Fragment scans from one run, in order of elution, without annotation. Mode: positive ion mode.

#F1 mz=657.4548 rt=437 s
82.0701[22]
95.0834[32]
123.0402[28]
137.0984[24]
155.0050[20]
177.0587[20]
184.0704[21]
209.0749[20]
241.1532[20]
260.1256[24]
293.2197[23]
313.2778[21]
409.2562[26]
528.8360[25]
638.3225[26]
654.5368[27]
655.3959[31]
657.4579[1000]

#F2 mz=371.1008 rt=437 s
75.0452[185]
91.0583[445]
149.0615[202]
169.0242[177]
184.1738[168]
192.9786[193]
243.0296[172]
245.1526[202]
250.9739[202]
265.0179[277]
268.9764[386]
272.1268[206]
285.0103[689]
286.0175[294]
287.0132[269]
331.3072[786]
355.0736[1000]
369.2548[168]

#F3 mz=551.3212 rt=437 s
95.0106[138]
115.9618[265]
117.9577[98]
191.0009[129]
223.0702[129]
225.0408[208]
281.0490[100]
285.0054[133]
299.0566[161]
337.1025[96]
355.0706[312]
371.1009[86]
372.1083[84]
527.9976[236]
537.0069[96]
548.3983[89]
549.4103[190]
551.3177[1000]

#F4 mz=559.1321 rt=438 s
171.0927[218]
192.9984[209]
195.1001[231]
225.0424[611]
238.0245[175]
239.1656[197]
240.0962[197]
243.1758[175]
313.2834[256]
313.3614[192]
351.2017[197]
373.0867[179]
381.1479[214]
394.7437[218]
411.3586[291]
539.4022[179]
556.4005[179]
559.1346[1000]

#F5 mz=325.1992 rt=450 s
83.0477[198]
97.1023[207]
105.0351[173]
114.0895[135]
128.1063[198]
137.0980[139]
154.1363[143]
156.1366[177]
169.0908[148]
198.9948[165]
200.9924[143]
221.1411[262]
258.1447[139]
261.8967[599]
262.8936[291]
263.8905[224]
310.3100[375]
325.2005[1000]

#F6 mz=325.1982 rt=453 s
93.0716[57]
98.9739[54]
111.0785[59]
116.9714[57]
133.0861[76]
148.9628[57]
148.9871[54]
169.0498[59]
181.0471[52]
209.1577[79]
210.8851[56]
212.8743[62]
245.8775[108]
251.9039[94]
275.0773[54]
309.2960[60]
323.1270[62]
325.1973[1000]

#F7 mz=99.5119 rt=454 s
79.0014[49]
79.9932[43]
83.9973[42]
84.9942[46]
88.0026[509]
89.0010[111]
92.9944[38]
94.1294[40]
96.9809[36]
97.0089[1000]
98.0061[144]

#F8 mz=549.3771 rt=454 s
95.0053[53]
95.0841[66]
98.0689[94]
133.9744[72]
161.1373[46]
171.1207[49]
175.1204[49]
187.1499[54]
210.1469[47]
272.9188[57]
319.9380[63]
353.3098[49]
423.0621[51]
473.4875[47]
481.1449[63]
547.3201[63]
547.3604[175]
549.3784[1000]

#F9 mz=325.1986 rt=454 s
83.0849[83]
115.8823[57]
115.9628[122]
135.9830[57]
139.0525[73]
158.9902[57]
192.8736[157]
203.8591[57]
209.0842[65]
218.2060[65]
236.0153[73]
243.8829[103]
261.8933[91]
269.1201[51]
272.1080[86]
279.9076[146]
323.2806[64]
325.1973[1000]

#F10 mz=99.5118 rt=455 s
78.9992[153]
79.9875[40]
83.9931[54]
88.0039[540]
88.9983[96]
95.9449[38]
96.0112[34]
97.0095[1000]
97.9531[77]
98.0049[64]

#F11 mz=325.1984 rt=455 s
93.0698[108]
99.0839[85]
99.9961[77]
137.1305[62]
140.9898[58]
141.1674[101]
157.0797[73]
169.0473[60]
183.0287[67]
201.0260[79]
213.1590[70]
230.8873[56]
237.1480[58]
239.8815[68]
243.8834[92]
279.9081[150]
280.9193[67]
325.1970[1000]

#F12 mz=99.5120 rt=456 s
78.9969[145]
79.9970[42]
88.0036[243]
89.0018[110]
97.0088[1000]
98.0051[50]

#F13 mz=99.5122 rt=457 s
78.9998[71]
80.0013[106]
84.9474[51]
88.0043[388]
89.0011[195]
97.0094[1000]
98.0076[83]

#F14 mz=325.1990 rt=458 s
83.0530[79]
105.0330[69]
109.0999[71]
118.9661[72]
126.9629[59]
165.1262[62]
177.1676[59]
183.0950[59]
192.8669[91]
196.9830[59]
242.0533[59]
243.8874[72]
249.8956[65]
261.8879[98]
279.9089[114]
301.1222[79]
319.1227[64]
325.1973[1000]

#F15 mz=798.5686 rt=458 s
86.0978[92]
101.0987[37]
124.9995[36]
171.0998[45]
184.0458[40]
184.0731[1000]
203.1774[35]
293.2126[39]
365.1328[35]
489.2787[35]
505.3363[49]
525.3383[47]
754.5034[42]
780.4855[35]
780.5523[253]
781.5514[195]
795.6190[45]
796.6183[35]

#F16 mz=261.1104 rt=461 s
91.0534[148]
109.1023[115]
135.1143[131]
161.9726[107]
175.9877[90]
192.8719[135]
199.8660[82]
205.0022[172]
219.8838[86]
233.9020[115]
235.8992[168]
236.8933[184]
251.9145[184]
256.8939[82]
261.1122[1000]

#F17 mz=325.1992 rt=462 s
83.0482[69]
109.0633[89]
123.1202[129]
139.0417[76]
141.0886[70]
154.0174[79]
176.8512[70]
184.9746[65]
202.8611[67]
209.0791[67]
216.8991[72]
220.8733[65]
243.8925[108]
245.2022[86]
261.8958[218]
263.8977[131]
279.8994[141]
325.1987[1000]

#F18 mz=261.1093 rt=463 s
115.9605[694]
116.9736[673]
118.9461[592]
126.9632[572]
192.8782[735]
210.8891[490]
215.1389[510]
215.8940[490]
216.8884[694]
228.8984[592]
230.8936[1000]
235.8718[449]
238.8880[694]
241.8856[653]
243.8560[633]
243.8734[612]
253.9096[776]
259.1077[857]

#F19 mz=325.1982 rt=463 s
81.0703[139]
86.0952[75]
95.0503[69]
109.0993[76]
131.0031[88]
135.0823[75]
142.9813[86]
189.0717[71]
192.8777[192]
202.8726[120]
233.0402[86]
261.9005[186]
262.8966[73]
279.8954[82]
314.7003[69]
323.1451[90]
323.1830[200]
325.2002[1000]

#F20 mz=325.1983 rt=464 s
83.0838[46]
95.0836[45]
96.0496[40]
107.0870[36]
115.9634[54]
116.9679[39]
139.1139[45]
145.0498[43]
197.1562[39]
208.1224[49]
229.9007[36]
230.8714[42]
235.1289[40]
238.8812[67]
243.8847[109]
261.8952[187]
279.9024[103]
325.1980[1000]

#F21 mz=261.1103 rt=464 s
98.9627[160]
117.9622[109]
174.9306[126]
184.1090[126]
192.8734[154]
195.9927[99]
213.8878[85]
214.8790[89]
215.8715[85]
218.1551[119]
222.0004[61]
238.8733[154]
261.1075[1000]

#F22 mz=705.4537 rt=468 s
91.0575[58]
95.0450[53]
119.0033[68]
121.0619[68]
155.0637[51]
159.1175[72]
184.0736[92]
239.0239[49]
309.1715[68]
332.3595[53]
365.1391[166]
438.7405[52]
517.3472[58]
701.4599[56]
702.4300[52]
703.3832[58]
703.4973[291]
705.4606[1000]

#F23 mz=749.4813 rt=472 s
95.0837[35]
163.1086[52]
189.1118[44]
227.1281[73]
236.1357[46]
267.1230[131]
268.1208[40]
305.1407[40]
471.2606[44]
493.2073[40]
510.2681[33]
561.3793[95]
745.4985[72]
746.4691[112]
746.9706[47]
747.4542[91]
747.5228[86]
749.4847[1000]

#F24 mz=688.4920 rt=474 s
97.1015[517]
117.0881[445]
125.0944[449]
153.0913[293]
157.1018[394]
171.1023[264]
189.1151[272]
209.0756[257]
211.0926[279]
227.1282[1000]
228.1311[358]
397.2158[303]
415.2355[346]
437.2172[336]
483.3666[709]
505.3341[351]
685.4631[264]
685.5046[303]

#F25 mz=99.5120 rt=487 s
79.9947[77]
83.9951[83]
88.0043[286]
97.0095[1000]
98.0021[87]

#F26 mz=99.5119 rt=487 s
76.9320[110]
78.9983[103]
83.9959[145]
88.0027[1000]
89.0025[506]
92.9473[118]
97.0072[875]
98.0069[297]

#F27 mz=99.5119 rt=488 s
78.9972[201]
88.0037[671]
97.0094[1000]
98.0022[141]

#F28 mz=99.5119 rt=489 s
78.9996[92]
88.0027[175]
88.1078[37]
89.0022[52]
97.0090[1000]
98.0066[128]

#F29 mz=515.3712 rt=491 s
86.0953[56]
101.0564[62]
109.0646[54]
119.0831[60]
123.0826[63]
144.1042[54]
165.1367[70]
199.0287[85]
203.1398[117]
233.1195[1000]
234.1178[93]
235.1323[62]
249.0673[78]
257.1791[76]
261.1411[203]
272.1392[56]
428.6718[62]
515.3714[891]

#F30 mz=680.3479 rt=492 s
128.0602[142]
159.0840[109]
223.0515[504]
241.0586[118]
271.2067[181]
272.2151[83]
279.1158[228]
335.1740[129]
337.1063[353]
365.1357[592]
366.1370[128]
453.1288[271]
509.1882[333]
509.3780[87]
565.2477[299]
621.3085[1000]
622.3063[376]
643.2928[285]

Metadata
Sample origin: Homo sapiens
Mass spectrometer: maXis
Study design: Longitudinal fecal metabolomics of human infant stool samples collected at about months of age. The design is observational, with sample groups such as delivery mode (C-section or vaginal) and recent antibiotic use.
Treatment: antibiotic use within <1 month
Material: stool
Extract: 90% EtOH
Clinical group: born by C-section
Title: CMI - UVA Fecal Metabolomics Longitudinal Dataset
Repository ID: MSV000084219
